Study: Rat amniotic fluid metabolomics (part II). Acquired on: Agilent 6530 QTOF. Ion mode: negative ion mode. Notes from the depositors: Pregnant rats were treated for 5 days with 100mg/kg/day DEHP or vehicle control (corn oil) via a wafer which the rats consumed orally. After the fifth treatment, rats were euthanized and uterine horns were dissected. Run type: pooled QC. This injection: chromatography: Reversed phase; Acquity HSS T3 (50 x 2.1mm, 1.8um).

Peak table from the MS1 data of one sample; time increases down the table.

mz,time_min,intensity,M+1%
670.289,22.30,6.6e3,35
503.304,22.30,6.5e3,-
342.265,22.30,5.0e3,-
613.267,22.30,3.5e3,-
997.626,22.30,2.8e3,60
380.132,22.30,2.4e3,-
973.630,22.30,2.2e3,77
509.380,22.30,1.9e3,-
580.318,22.30,8.5e3,34
676.302,22.30,4.9e3,44
373.266,22.30,3.8e3,-
658.334,22.30,3.7e3,39
371.279,22.30,3.5e3,-
171.104,22.30,3.2e3,-
405.273,22.30,1.9e3,-
309.242,22.30,1.9e3,-
597.488,22.30,1.6e3,56
389.270,22.31,9.1e3,28
738.278,22.31,2.6e3,41
345.246,22.31,2.5e3,-
460.286,22.31,2.3e3,-
549.377,22.31,2.0e3,-
662.275,22.31,1.9e3,45
806.505,22.31,1.7e3,44
670.387,22.32,5.5e3,36
407.281,22.32,5.2e3,27
598.291,22.32,3.3e3,-
145.925,22.32,2.7e3,-
551.392,22.32,2.5e3,-
163.898,22.32,2.2e3,-
119.909,22.32,2.2e3,-
523.358,22.32,1.5e3,-
367.246,22.33,9.4e3,25
319.263,22.33,5.8e3,-
564.329,22.33,4.2e3,-
363.248,22.33,3.5e3,-
242.943,22.33,2.3e3,-
239.202,22.33,2.2e3,-
960.686,22.33,1.9e3,58
609.466,22.33,1.9e3,-
387.256,22.33,1.8e3,-
255.232,22.33,1.8e3,-
413.262,22.33,1.6e3,-
110.975,22.33,1.5e3,-
858.586,22.33,1.5e3,-
638.370,22.33,1.5e3,-
381.261,22.34,8.4e3,31
174.955,22.34,8.1e3,-
457.352,22.34,6.5e3,26
505.353,22.34,4.5e3,-
321.244,22.34,4.1e3,-
117.929,22.34,3.5e3,-
862.560,22.34,2.2e3,-
958.673,22.34,2.0e3,47
485.335,22.34,1.9e3,-
136.891,22.34,1.8e3,-
609.458,22.34,1.7e3,-
119.908,22.34,1.6e3,-
279.163,22.34,1.5e3,-
309.173,22.34,1.5e3,-
588.319,22.34,1.4e3,-
466.360,22.35,5.9e3,-
550.356,22.35,3.5e3,-
536.402,22.35,2.1e3,-
136.894,22.35,1.7e3,-
341.269,22.35,1.1e4,23
455.368,22.35,3.6e3,30
277.148,22.35,3.6e3,-
616.358,22.35,2.9e3,-
313.270,22.35,2.8e3,-
986.703,22.35,2.4e3,61
343.234,22.35,2.2e3,-
146.925,22.35,2.0e3,-
910.613,22.35,1.8e3,52
337.240,22.35,1.6e3,-
832.279,22.35,1.5e3,-
638.278,22.36,8.3e3,45
437.326,22.36,5.5e3,31
409.297,22.36,4.4e3,-
764.292,22.36,3.0e3,-
984.685,22.36,2.1e3,68
511.391,22.36,2.0e3,32
506.329,22.37,7.2e3,-
315.198,22.37,5.6e3,19
129.936,22.37,4.1e3,-
527.392,22.37,3.7e3,-
453.338,22.37,2.2e3,-
482.939,22.37,1.6e3,-
421.202,22.38,9.1e3,35
464.345,22.38,5.9e3,-
400.279,22.38,2.3e3,-
425.326,22.38,2.3e3,-
353.269,22.39,5.2e3,-
405.274,22.39,1.5e3,-
696.305,22.40,7.2e3,44
714.276,22.40,1.7e3,-
578.224,22.40,1.7e3,-
377.443,22.40,1.5e3,-
447.312,22.40,6.0e3,32
702.321,22.40,4.5e3,45
624.306,22.40,4.0e3,-
415.277,22.40,1.9e3,-
832.517,22.40,1.9e3,-
159.946,22.40,1.8e3,-
792.575,22.41,4.6e3,56
393.288,22.41,4.0e3,22
626.294,22.41,2.5e3,-
818.589,22.41,1.9e3,69
603.500,22.41,1.8e3,-
472.910,22.41,1.5e3,-
339.215,22.42,7.9e3,20
544.317,22.42,5.3e3,-
912.634,22.42,2.4e3,61
307.205,22.42,2.0e3,-
748.550,22.43,1.0e4,51
354.151,22.43,5.4e3,-
375.133,22.43,4.9e3,24
400.159,22.43,3.8e3,-
816.541,22.43,2.3e3,66
988.703,22.43,1.5e3,63
346.101,22.44,9.3e3,-
477.392,22.44,8.8e3,-
356.131,22.44,7.8e3,-
573.492,22.44,7.2e3,45
559.475,22.44,6.9e3,40
582.358,22.44,5.5e3,52
739.539,22.44,4.5e3,54
342.151,22.44,3.8e3,-
363.179,22.44,3.7e3,-
607.350,22.44,3.5e3,-
348.100,22.44,3.3e3,-
365.104,22.44,2.0e3,-
414.138,22.44,2.0e3,-
372.129,22.44,1.9e3,-
789.549,22.44,1.8e3,-
560.333,22.44,1.6e3,-
325.131,22.44,1.6e3,-
636.370,22.44,1.6e3,-
344.280,22.44,1.6e3,-
334.251,22.44,1.5e3,-
722.549,22.44,1.5e3,-
514.308,22.45,1.0e4,33
467.372,22.45,1.0e4,-
357.156,22.45,8.8e3,19
706.540,22.45,5.2e3,41
592.331,22.45,5.0e3,-
610.286,22.45,3.5e3,-
957.635,22.45,3.3e3,64
313.170,22.45,2.0e3,-
441.358,22.45,1.0e4,31
457.353,22.45,9.2e3,31
187.098,22.45,7.6e3,-
171.103,22.45,4.6e3,-
504.274,22.45,3.3e3,-
606.335,22.45,2.4e3,-
736.549,22.45,2.1e3,52
367.102,22.45,1.5e3,-
528.311,22.46,9.2e3,-
413.259,22.46,5.4e3,-
449.326,22.46,5.0e3,32
945.638,22.46,2.8e3,-
608.332,22.46,1.9e3,62
403.285,22.46,1.9e3,-
622.336,22.47,6.5e3,34
546.314,22.47,5.0e3,46
626.280,22.47,3.8e3,-
447.305,22.47,2.2e3,-
551.394,22.47,2.1e3,-
810.564,22.48,4.0e3,-
431.171,22.48,3.1e3,-
647.502,22.48,2.2e3,49
900.625,22.48,1.9e3,-
822.569,22.48,1.9e3,-
888.566,22.48,1.5e3,-
337.192,22.49,9.8e3,23
401.144,22.49,6.4e3,-
786.563,22.49,5.5e3,48
633.489,22.49,3.7e3,55
420.116,22.49,3.4e3,-
117.929,22.49,3.1e3,-
359.177,22.49,2.9e3,-
430.148,22.49,1.8e3,-
706.404,22.49,1.7e3,-
302.373,22.49,1.5e3,-
421.127,22.49,1.5e3,-
396.116,22.50,1.1e4,-
662.362,22.50,6.4e3,-
782.568,22.50,6.4e3,42
601.422,22.50,5.1e3,44
663.377,22.50,4.9e3,-
398.117,22.50,4.6e3,-
323.223,22.50,4.6e3,-
413.192,22.50,3.8e3,-
889.583,22.50,3.7e3,54
397.129,22.50,3.3e3,-
872.630,22.50,2.9e3,43
102.935,22.50,2.8e3,-
422.135,22.50,2.8e3,-
339.249,22.50,1.9e3,-
275.169,22.50,1.8e3,-
